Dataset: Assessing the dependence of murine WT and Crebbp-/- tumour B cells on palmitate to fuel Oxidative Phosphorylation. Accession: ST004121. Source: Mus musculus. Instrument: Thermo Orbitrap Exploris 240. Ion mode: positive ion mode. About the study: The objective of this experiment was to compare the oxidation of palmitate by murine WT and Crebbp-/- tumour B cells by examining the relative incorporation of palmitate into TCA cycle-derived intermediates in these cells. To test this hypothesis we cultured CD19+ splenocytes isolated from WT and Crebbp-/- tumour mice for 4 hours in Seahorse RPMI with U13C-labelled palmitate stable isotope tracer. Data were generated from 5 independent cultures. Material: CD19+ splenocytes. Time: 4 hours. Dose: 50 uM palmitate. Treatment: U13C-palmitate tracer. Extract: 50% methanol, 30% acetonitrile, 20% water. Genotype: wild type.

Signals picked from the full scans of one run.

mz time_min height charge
214.107 5.76 4.7e4 -
250.051 5.78 4.7e5 -
280.121 5.78 3.3e5 1
166.072 5.78 2.9e5 -
364.268 5.78 2.8e5 1
380.174 5.78 1.5e5 -
396.169 5.78 9.6e4 -
229.118 5.78 8.7e4 -
365.252 5.78 8.7e4 -
340.619 5.78 7.4e4 -
359.194 5.78 6.7e4 -
415.032 5.78 5.5e4 -
616.288 5.78 5.3e4 -
524.216 5.78 4.7e4 -
337.224 5.79 9.4e5 1
508.347 5.79 9.1e5 1
98.071 5.79 6.8e5 -
103.087 5.79 2.7e5 -
124.087 5.79 2.4e5 -
79.125 5.79 2.1e5 -
422.184 5.79 1.5e5 -
394.189 5.79 1.4e5 -
506.205 5.79 1.2e5 -
329.005 5.79 1.1e5 -
421.200 5.79 8.0e4 -
253.216 5.79 5.5e4 -
384.213 5.79 5.5e4 -
366.284 5.79 5.0e4 -
185.092 5.79 4.9e4 -
127.134 5.81 2.0e5 -
170.100 5.81 9.1e4 -
167.163 5.81 8.9e4 -
438.305 5.81 8.7e4 -
659.288 5.81 6.7e4 -
175.119 5.81 5.4e4 -
268.154 5.81 5.2e4 -
309.181 5.81 5.0e4 -
181.097 5.81 4.5e4 -
212.089 5.82 7.6e5 -
578.274 5.82 2.4e5 -
